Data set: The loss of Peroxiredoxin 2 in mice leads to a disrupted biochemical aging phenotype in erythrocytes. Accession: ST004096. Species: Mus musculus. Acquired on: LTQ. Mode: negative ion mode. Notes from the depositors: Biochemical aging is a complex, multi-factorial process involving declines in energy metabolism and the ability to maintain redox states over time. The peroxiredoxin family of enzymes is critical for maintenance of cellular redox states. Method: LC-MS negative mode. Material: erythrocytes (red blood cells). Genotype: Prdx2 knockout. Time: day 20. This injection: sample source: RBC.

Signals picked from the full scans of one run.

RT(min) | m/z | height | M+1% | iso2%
6.41 | 258.2 | 2.7e3 | - | -
6.41 | 464.4 | 1.4e3 | - | -
6.42 | 399.6 | 2.8e3 | - | -
6.42 | 459.1 | 2.3e3 | - | -
6.42 | 388.8 | 1.7e3 | - | -
6.42 | 539.7 | 1.6e3 | - | -
6.42 | 577.7 | 1.6e3 | - | -
6.42 | 386.6 | 1.5e3 | - | -
6.42 | 428.8 | 1.4e3 | - | -
6.42 | 503.6 | 1.3e3 | - | -
6.42 | 300.2 | 5.5e3 | - | -
6.42 | 548.6 | 1.7e3 | - | -
6.42 | 488.7 | 1.4e3 | - | -
6.42 | 566.5 | 1.3e3 | - | -
6.43 | 312.4 | 3.3e3 | - | -
6.43 | 226.2 | 3.3e3 | - | -
6.43 | 454.5 | 2.6e3 | - | -
6.43 | 482.7 | 2.4e3 | - | -
6.43 | 669.9 | 2.0e3 | - | -
6.43 | 384.8 | 1.8e3 | - | -
6.43 | 457.7 | 1.6e3 | - | -
6.43 | 661.0 | 1.4e3 | 65 | -
6.44 | 314.4 | 3.6e3 | - | -
6.44 | 362.2 | 2.3e3 | - | -
6.44 | 403.1 | 1.8e3 | - | -
6.44 | 424.7 | 1.7e3 | - | -
6.44 | 432.7 | 1.6e3 | - | -
6.44 | 578.7 | 1.5e3 | - | -
6.44 | 381.6 | 1.5e3 | - | -
6.44 | 483.8 | 1.4e3 | - | -
6.45 | 435.8 | 2.3e3 | - | -
6.45 | 413.8 | 2.1e3 | - | -
6.45 | 575.7 | 2.0e3 | - | -
6.45 | 519.9 | 1.8e3 | - | -
6.45 | 448.3 | 1.4e3 | - | -
6.45 | 346.0 | 2.1e3 | - | -
6.45 | 477.7 | 1.8e3 | - | -
6.45 | 572.8 | 1.6e3 | - | -
6.45 | 427.8 | 1.6e3 | - | -
6.45 | 355.9 | 1.5e3 | - | -
6.45 | 510.7 | 1.5e3 | - | -
6.46 | 251.6 | 3.5e3 | - | -
6.46 | 272.6 | 2.9e3 | - | -
6.46 | 262.2 | 1.9e3 | - | -
6.46 | 492.6 | 1.8e3 | - | -
6.47 | 316.5 | 6.7e3 | - | -
6.47 | 266.4 | 2.5e3 | - | -
6.47 | 425.7 | 1.4e3 | - | -
6.48 | 287.4 | 2.5e3 | - | -
6.48 | 216.3 | 2.0e3 | - | -
6.48 | 396.2 | 1.6e3 | - | -
6.48 | 333.8 | 2.4e3 | - | -
6.48 | 522.4 | 1.5e3 | - | -
6.48 | 628.4 | 1.4e3 | - | -
6.49 | 387.3 | 1.6e3 | - | -
6.50 | 363.1 | 4.5e3 | - | -
6.50 | 582.8 | 1.9e3 | - | -
6.50 | 380.1 | 1.8e3 | - | -
6.50 | 412.4 | 1.4e3 | - | -
6.50 | 352.9 | 1.4e3 | - | -
6.51 | 324.6 | 2.0e3 | - | -
6.51 | 458.8 | 1.4e3 | - | -
6.51 | 128.2 | 2.4e3 | - | -
6.51 | 399.7 | 2.1e3 | - | -
6.51 | 534.0 | 1.9e3 | - | -
6.51 | 374.5 | 1.9e3 | - | -
6.51 | 321.3 | 1.4e3 | - | -
6.52 | 490.8 | 1.7e3 | - | -
6.52 | 379.4 | 1.5e3 | - | -
6.53 | 586.2 | 1.4e3 | - | -
6.54 | 474.7 | 1.8e3 | - | -
6.54 | 417.8 | 1.7e3 | - | -
6.54 | 296.4 | 1.7e3 | - | -
6.55 | 326.9 | 3.3e3 | - | -
6.55 | 287.4 | 2.0e3 | - | -
6.56 | 350.4 | 2.6e3 | - | -
6.56 | 582.0 | 1.5e3 | - | -
6.56 | 441.0 | 1.5e3 | - | -
6.56 | 483.2 | 1.4e3 | - | -
6.56 | 480.5 | 1.3e3 | - | -
6.56 | 315.3 | 2.4e3 | - | -
6.57 | 299.3 | 3.4e3 | - | -
6.57 | 329.9 | 2.4e3 | - | -
6.57 | 250.4 | 2.3e3 | - | -
6.57 | 398.7 | 1.6e3 | - | -
6.57 | 348.9 | 1.4e3 | - | -
6.57 | 294.5 | 1.4e3 | - | -
6.58 | 344.9 | 1.5e3 | - | -
6.58 | 373.5 | 1.4e3 | - | -
6.59 | 351.3 | 2.6e3 | - | -
6.59 | 258.3 | 2.1e3 | - | -
6.59 | 326.3 | 2.0e3 | - | -
6.59 | 584.6 | 1.4e3 | - | -
6.60 | 443.1 | 1.6e3 | - | -
6.62 | 266.4 | 1.3e3 | - | -
6.63 | 362.6 | 1.6e3 | - | -
6.65 | 478.3 | 1.4e3 | - | -
6.66 | 339.4 | 1.6e3 | - | -
6.68 | 246.0 | 3.1e3 | - | -
6.68 | 251.2 | 2.5e3 | - | -
